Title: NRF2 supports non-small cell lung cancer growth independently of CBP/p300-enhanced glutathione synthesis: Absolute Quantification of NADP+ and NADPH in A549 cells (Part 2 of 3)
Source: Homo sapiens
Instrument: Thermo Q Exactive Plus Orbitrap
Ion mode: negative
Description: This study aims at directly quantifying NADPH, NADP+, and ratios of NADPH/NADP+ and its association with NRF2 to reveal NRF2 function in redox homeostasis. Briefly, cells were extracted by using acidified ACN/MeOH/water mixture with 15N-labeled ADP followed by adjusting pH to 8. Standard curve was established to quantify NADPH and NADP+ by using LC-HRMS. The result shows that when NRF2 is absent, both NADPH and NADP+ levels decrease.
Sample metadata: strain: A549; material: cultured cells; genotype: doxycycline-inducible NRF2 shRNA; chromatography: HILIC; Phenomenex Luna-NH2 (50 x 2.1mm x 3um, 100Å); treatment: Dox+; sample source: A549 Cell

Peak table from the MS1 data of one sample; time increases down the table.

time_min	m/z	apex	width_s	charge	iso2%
3.39	378.098	1.1e6	2	1	-
3.39	348.912	6.8e5	1	-	-
3.39	390.869	5.3e5	1	1	-
3.39	346.056	3.5e5	2	1	-
3.39	253.924	3.4e5	2	-	-
3.39	270.935	2.9e5	1	-	-
3.39	426.890	2.8e5	1	-	-
3.39	295.880	2.2e5	1	-	-
3.39	195.051	2.0e5	2	-	-
3.39	207.030	1.7e5	14	-	-
3.39	65.015	1.7e5	19	-	-
3.39	179.056	1.3e5	14	-	-
3.39	486.857	1.3e5	1	-	-
3.39	135.046	1.2e5	6	-	-
3.39	421.104	1.1e5	1	-	-
3.39	193.014	9.2e4	12	-	-
3.39	305.045	7.9e4	4	-	-
3.39	163.025	7.5e4	3	-	-
3.39	200.987	1.6e6	6	1	5
3.39	312.891	1.6e6	1	-	-
3.39	294.881	1.5e6	1	-	-
3.39	372.858	3.9e5	1	-	-
3.39	236.910	3.9e5	1	-	-
3.39	408.879	3.4e5	1	1	-
3.39	284.948	2.8e5	1	-	-
3.39	313.891	2.3e5	1	-	-
3.39	88.988	1.4e5	2	-	-
3.39	167.002	1.3e5	4	-	-
3.39	261.007	1.3e5	2	-	-
3.39	337.133	1.2e5	2	-	-
3.39	404.054	1.2e5	1	-	-
3.39	216.903	1.0e5	1	-	-
3.39	236.918	1.0e5	1	-	-
3.39	468.846	9.9e4	2	-	-
3.39	311.169	7.7e4	4	-	-
3.39	260.893	7.3e4	5	-	-
3.39	79.957	6.8e4	2	-	-
3.40	61.989	5.8e5	2	-	-
3.40	350.901	2.7e5	2	-	-
3.40	242.991	1.3e5	2	-	-
3.40	298.866	1.2e5	9	-	-
3.40	256.918	1.1e5	3	-	-
3.40	451.026	1.6e5	2	-	-
3.40	61.021	6.8e4	2	-	-
3.40	266.968	6.7e4	3	-	-
3.41	98.974	7.9e5	2	-	-
3.41	80.964	8.2e5	2	-	-
3.42	604.071	1.0e5	3	-	-
3.43	98.974	9.5e5	1	-	-
3.43	145.015	8.9e5	4	-	-
3.43	114.933	2.1e5	4	-	-
3.43	630.819	1.5e5	5	-	-
3.43	298.963	1.1e5	5	-	-
3.43	588.076	9.0e4	3	-	-
3.43	395.846	7.7e4	8	-	-
3.43	352.891	6.2e5	8	-	-
3.43	318.877	3.2e5	8	-	-
3.43	432.857	3.1e5	7	-	-
3.43	454.813	2.3e5	3	-	-
3.43	276.895	1.4e5	7	-	-
3.43	570.789	9.2e4	9	-	-
3.43	532.791	8.4e4	3	-	-
3.43	300.866	8.2e4	6	-	-
3.43	514.781	6.9e4	8	-	-
3.44	532.842	2.4e5	7	-	-
3.44	79.958	1.6e5	6	-	-
3.44	195.951	1.4e5	6	-	-
3.44	246.960	1.0e5	12	-	-
3.44	238.907	8.5e4	9	-	-
3.45	98.974	1.0e6	3	-	-
3.45	240.943	3.2e5	10	-	-
3.45	98.956	2.3e5	6	-	-
3.45	314.906	1.9e6	6	-	-
3.45	80.964	1.1e6	6	-	-
3.45	330.871	8.4e5	7	-	-
3.45	390.901	8.1e5	5	-	-
3.45	412.884	7.5e5	6	-	-
3.45	312.860	6.7e5	7	-	-
3.45	336.888	6.1e5	8	-	-
3.45	175.947	5.2e5	10	-	-
3.45	428.848	5.1e5	6	-	-
3.45	414.846	4.7e5	6	-	-
3.45	73.030	4.3e5	3	-	-
3.45	434.866	2.8e5	7	-	-
3.45	512.823	2.4e5	5	-	-
3.45	474.813	1.9e5	7	-	-
3.45	232.903	1.7e5	7	-	-
3.45	456.848	1.4e5	9	-	-
3.45	294.849	1.2e5	6	-	-
3.45	316.869	1.2e5	6	-	-
3.45	646.784	1.1e5	6	-	-
3.45	436.802	1.1e5	8	-	-
3.45	278.898	9.9e4	7	-	-
3.45	294.906	8.0e4	7	-	-
3.45	728.797	6.8e4	5	-	-
3.46	196.951	7.5e5	7	-	-
3.46	158.926	7.4e5	7	-	-
3.46	198.918	6.1e5	7	-	-
3.46	526.825	2.2e5	6	-	-
3.46	238.900	2.0e5	9	-	-
3.46	510.860	1.9e5	5	-	-
3.46	624.802	1.4e5	5	-	-
3.46	652.801	8.5e4	8	-	-
3.46	218.933	8.4e4	7	-	-
3.46	270.065	7.6e4	6	-	-
3.46	488.878	6.8e4	4	-	-
3.46	127.002	1.9e6	1	-	-
3.46	258.952	1.1e5	9	-	-
3.46	180.977	1.1e5	9	-	-
3.47	744.762	6.7e4	7	-	-
3.47	164.957	6.8e5	10	-	-
3.47	256.894	2.2e5	8	-	-
3.47	79.964	1.7e5	8	-	-
3.47	356.862	6.6e4	7	-	-
3.48	292.915	1.5e6	8	-	-
3.48	236.948	6.7e5	10	-	-
3.48	426.013	6.2e5	3	1	-
3.48	197.895	3.3e5	6	-	-
3.48	97.974	1.9e5	8	-	-
3.48	179.976	1.8e5	10	-	-
3.48	140.977	1.2e5	7	-	-
3.48	354.839	1.2e5	4	-	-
3.48	554.824	1.1e5	8	-	-
3.48	214.883	9.6e4	7	-	-
3.49	178.885	1.3e6	7	-	-
3.49	298.932	4.4e5	10	-	-
3.49	296.886	4.3e5	10	-	-
3.49	450.830	3.4e5	7	-	-
3.49	334.842	1.6e5	9	-	-
3.49	548.807	1.6e5	7	-	-
3.49	179.885	1.6e5	5	-	-
3.49	194.901	1.6e5	5	-	-
3.49	335.879	1.2e5	8	-	-
3.49	472.810	9.6e4	4	-	-
3.49	198.894	8.1e4	7	-	-
3.49	218.892	7.2e4	8	-	-
3.49	191.020	2.0e5	5	-	-
3.49	78.963	1.9e5	9	-	-
3.49	314.897	1.4e5	10	-	-
3.49	376.835	7.9e4	3	-	-
3.50	260.976	6.2e5	13	1	-
3.50	374.918	2.1e5	10	-	-
3.50	262.925	9.1e4	14	-	-
3.50	61.021	7.8e4	6	-	-
3.51	154.948	1.9e6	3	-	-
3.51	394.846	7.8e5	8	-	-
3.51	94.981	7.3e5	3	-	-
3.51	256.910	1.5e5	4	-	-
3.51	336.878	1.5e5	12	-	-
3.51	238.982	1.3e5	10	-	-
3.51	272.915	8.3e4	12	-	-
3.51	472.825	7.7e4	7	-	-
3.51	82.954	1.0e6	2	-	-
3.51	392.858	4.1e5	7	1	-
3.51	237.902	3.1e5	9	-	-
3.51	332.891	3.0e5	6	-	-
3.51	315.880	2.3e5	7	1	-
3.51	255.913	2.2e5	7	-	-
3.51	256.862	1.4e5	3	-	-
3.51	316.877	1.4e5	7	-	-
3.51	275.872	8.7e4	2	-	-
3.51	216.989	7.6e4	5	-	-
3.51	512.791	7.1e4	3	-	-
3.52	296.870	1.8e6	9	-	-
3.52	374.847	8.9e5	9	1	8
3.52	434.814	2.1e5	9	-	-
3.52	297.869	1.7e5	9	1	-
3.52	284.948	1.4e5	2	-	-
3.52	470.835	1.2e5	6	-	-
3.52	452.824	1.0e5	5	-	-
3.52	431.069	8.4e4	2	-	-
3.52	228.921	7.4e4	2	-	-
3.52	291.084	7.1e4	2	-	-
3.52	61.989	6.2e5	3	-	-
3.52	274.873	6.1e5	3	-	-
3.52	156.937	5.0e5	10	-	-
3.52	272.924	3.8e5	3	-	-
3.52	116.929	2.5e5	2	-	-
3.52	352.851	2.2e5	4	-	-
3.52	350.901	2.2e5	3	-	-
3.52	174.940	7.3e4	6	-	-
3.53	330.902	1.9e6	2	1	7
3.53	276.941	1.0e6	14	1	-
3.53	390.869	8.6e5	2	1	-
3.53	94.981	8.6e5	2	-	-
3.53	348.913	8.0e5	2	1	-
3.53	235.913	7.5e5	2	1	-
3.53	372.858	6.9e5	2	1	-
3.53	408.879	6.6e5	2	1	-
3.53	253.924	4.3e5	2	1	-
3.53	426.890	3.8e5	2	1	-
3.53	336.962	3.4e5	13	-	-
3.53	295.880	3.1e5	2	-	-
3.53	255.114	2.4e5	3	1	-
3.53	352.927	2.3e5	11	-	-
3.53	468.846	2.2e5	2	1	-
3.53	504.868	1.4e5	1	-	-
3.53	333.092	1.3e5	2	-	-
3.53	216.903	1.2e5	2	-	-
3.53	564.834	1.1e5	1	-	-
3.53	432.825	9.1e4	2	-	-
3.53	412.873	8.9e4	4	-	-
3.53	404.054	8.0e4	3	-	-
3.53	291.031	7.1e4	6	-	-
3.53	430.827	6.9e4	2	-	-
3.53	82.954	1.5e6	9	-	-
3.53	236.911	5.2e5	2	-	-
3.53	270.935	4.5e5	2	-	-
3.53	313.891	3.5e5	2	-	-
3.53	486.857	2.9e5	2	1	19
3.53	378.098	2.5e5	2	-	-
3.53	96.974	2.5e5	3	-	-
3.53	211.124	1.3e5	3	-	-
3.53	88.988	9.8e4	3	-	-
3.53	401.078	7.1e4	6	-	-
3.53	412.949	7.0e4	13	-	-
3.54	101.025	1.9e6	2	1	-
3.54	306.077	1.1e6	2	1	4
3.54	195.051	2.3e5	3	-	-
3.54	396.957	1.3e5	2	-	-
3.54	318.980	7.4e4	1	-	-
3.54	155.947	1.1e6	1	-	-
3.54	76.970	2.7e5	3	-	-
3.54	147.030	1.8e5	4	-	-
3.54	179.056	1.3e5	3	-	-
3.54	161.046	9.5e4	2	-	-
3.54	175.061	8.9e4	6	-	-
3.54	418.882	7.8e4	5	-	-
3.55	208.935	5.4e5	3	-	-
3.55	73.030	4.4e5	6	-	-
3.55	99.926	2.1e5	3	-	-
3.55	210.932	1.8e5	3	-	-
3.55	286.912	1.5e5	3	-	-
3.55	154.940	1.0e5	3	-	-
3.56	132.982	4.2e5	10	-	-
3.56	358.944	1.9e5	10	-	-
3.56	282.958	1.5e5	10	-	-
3.57	154.944	1.8e5	5	-	-
3.57	187.010	8.9e4	24	-	-
3.57	172.950	7.5e4	2	-	-
3.57	175.043	9.2e5	3	-	-
3.57	141.012	2.9e5	7	-	-
3.57	440.947	1.2e5	7	-	-
3.58	155.947	1.5e6	2	-	-
3.58	132.982	4.6e5	6	-	-
3.58	434.930	1.0e5	8	-	-
3.58	61.989	1.6e6	26	-	-
3.58	73.030	4.3e5	3	-	-
3.58	99.926	3.1e5	1	-	-
3.58	96.976	2.1e5	5	-	-
3.58	216.989	1.1e5	13	-	-
3.58	154.941	9.9e4	6	-	-
3.58	172.951	7.0e4	5	-	-
3.59	206.980	7.1e4	17	-	-
3.59	76.970	3.3e5	3	-	-
3.60	165.020	5.0e5	7	1	-
3.60	136.937	1.9e5	79	-	-
3.60	360.977	1.3e5	12	1	-
3.61	155.947	1.6e6	3	-	-
3.61	175.043	1.0e6	6	-	-
3.61	99.926	4.6e5	2	-	-
3.61	284.991	2.9e5	456	-	-
3.61	375.996	1.2e5	12	-	-
3.61	160.977	1.1e5	45	-	-
3.61	364.961	7.1e4	15	-	-
3.62	96.976	1.9e5	3	-	-
3.63	142.021	1.7e6	7	-	-
3.63	76.970	3.2e5	2	-	-
3.63	188.972	1.2e5	38	-	-
3.63	99.926	1.1e6	1	-	-
3.63	94.981	1.1e6	7	-	-
3.64	117.929	6.8e5	2	-	-
3.65	114.934	3.8e5	2	-	-
3.65	100.926	2.9e5	2	-	-
3.65	118.927	2.0e5	2	-	-
3.65	177.903	5.7e5	2	-	-
3.66	159.893	3.0e5	4	-	-
3.66	178.903	1.1e5	4	-	-
3.66	428.838	7.8e4	5	1	-
3.67	192.912	1.2e6	4	-	-
3.67	196.904	1.1e6	4	-	-
3.67	273.883	1.1e6	4	1	7
3.67	177.903	7.8e5	3	-	-
3.67	350.861	6.7e5	4	1	17
3.67	274.881	4.3e5	4	1	4
3.67	177.896	3.8e5	4	1	9
3.67	270.889	2.4e5	4	-	-
3.67	97.932	1.7e5	4	-	-
3.67	174.901	1.4e5	4	-	-
3.67	134.895	1.1e5	4	-	-
3.68	117.929	1.5e6	3	1	-
3.68	114.934	6.2e5	3	-	-
3.68	100.926	4.5e5	2	1	-
3.68	76.970	3.2e5	3	-	-
3.68	158.939	3.0e5	4	-	-
3.68	101.925	1.2e5	4	-	-
3.68	290.894	1.1e5	4	-	-
3.68	172.951	8.2e4	7	-	-
3.68	261.073	8.1e4	3	-	-
3.68	178.893	8.0e4	4	-	-
3.69	247.057	1.5e5	3	-	-
3.70	172.951	8.7e4	6	-	-
3.71	93.035	1.7e5	7	1	-
3.72	181.015	5.4e5	7	-	-
3.72	195.030	1.7e5	10	-	-
3.73	141.012	2.9e5	9	-	-
3.74	155.947	1.7e6	7	-	-
3.74	73.030	4.4e5	4	-	-
3.75	175.043	1.1e6	5	-	-
3.75	76.970	2.9e5	2	-	-
3.76	82.954	8.1e5	11	-	-
3.76	172.951	8.4e4	6	-	-
3.77	60.017	1.6e6	1	1	-
3.77	175.043	1.1e6	2	-	-
3.78	132.982	3.6e5	3	-	-
3.78	84.951	2.9e5	2	-	-
3.78	68.996	1.2e5	14	-	-
3.79	76.970	2.8e5	2	-	-
3.79	141.012	2.7e5	11	-	-
3.79	172.951	8.3e4	6	-	-
3.80	76.970	3.0e5	1	-	-
3.81	285.073	1.3e6	3	1	2
3.81	325.066	4.8e5	3	1	-
3.81	84.951	2.8e5	5	-	-
3.81	96.009	1.2e5	3	-	-
3.81	401.052	1.0e5	2	-	-
3.81	128.036	9.9e4	3	-	-
3.82	94.981	1.2e6	5	-	-
3.82	73.030	3.8e5	3	-	-
3.84	76.970	3.1e5	2	-	-
3.84	142.021	1.6e6	4	-	-
3.86	111.009	1.8e5	2	-	-
3.87	304.079	7.6e4	3	-	-
3.88	116.929	4.1e5	4	-	-
3.89	111.009	4.9e5	2	1	-
3.89	132.982	3.8e5	24	-	-
3.89	142.021	1.5e6	5	-	-
3.89	156.944	1.2e6	24	-	-
3.89	288.988	3.9e5	3	1	-
3.89	184.977	1.6e5	3	-	-
3.89	310.970	1.5e5	3	-	-
3.89	273.023	1.4e5	3	-	-
3.89	422.088	1.2e5	3	1	-
3.89	392.974	8.2e4	3	-	-
3.90	76.970	3.2e5	3	-	-
3.90	213.002	2.5e5	3	1	-
3.90	275.018	1.4e5	3	-	-
3.90	295.005	1.3e5	3	-	-
3.90	172.951	8.7e4	10	-	-
3.90	172.952	8.5e4	3	-	-
3.90	294.994	8.0e4	3	-	-
3.90	370.991	7.8e4	3	-	-
3.91	78.959	1.2e6	1	-	-
3.91	141.012	2.3e5	1	-	-
3.92	60.017	1.9e6	1	1	-
3.92	189.041	8.7e4	6	-	-
3.93	141.011	2.5e5	2	-	-
3.93	78.959	1.2e6	6	-	-
3.93	84.951	2.4e5	3	-	-
3.94	94.981	1.1e6	8	-	-
3.94	141.012	2.9e5	4	-	-
3.94	142.020	1.5e6	2	-	-
3.94	96.970	1.1e6	9	-	-
3.94	76.970	3.1e5	3	-	-
3.94	172.950	9.1e4	8	-	-
3.95	290.968	8.3e4	3	-	-
3.96	61.989	1.0e6	2	-	-
3.97	155.947	1.8e6	4	-	-
3.97	175.043	1.1e6	5	-	-
3.97	116.929	3.4e5	6	-	-
3.97	68.996	1.1e5	2	-	-
3.98	142.020	1.5e6	3	-	-
3.98	82.954	6.4e5	3	-	-
3.98	73.030	3.8e5	8	-	-
3.98	141.012	2.5e5	5	-	-
3.99	76.970	3.1e5	4	-	-
4.01	191.020	9.5e5	3	1	-
4.01	68.996	1.0e5	5	-	-
4.02	141.012	2.8e5	8	-	-
4.04	76.970	3.1e5	7	-	-
4.04	175.043	1.1e6	2	-	-
4.04	78.959	1.0e6	8	-	-
4.04	84.951	2.2e5	2	-	-
4.04	172.951	9.0e4	16	-	-
4.05	172.952	9.6e4	8	-	-
4.06	184.986	4.8e5	3	1	-
4.06	156.944	1.2e6	8	-	-
4.06	94.981	1.1e6	1	-	-
4.06	83.025	1.9e5	8	-	-
4.06	117.020	1.3e5	9	-	-
4.06	206.968	7.8e4	3	-	-
4.07	142.020	1.5e6	1	-	-
4.07	579.028	1.2e6	3	1	5
4.07	175.043	1.1e6	2	-	-
4.07	82.954	6.2e5	6	-	-
4.07	289.010	5.6e5	3	1	-
4.07	402.995	2.5e5	3	1	-
4.07	300.001	2.3e5	3	2	-
4.07	601.010	2.1e5	3	1	-
4.07	289.512	8.9e4	3	2	-
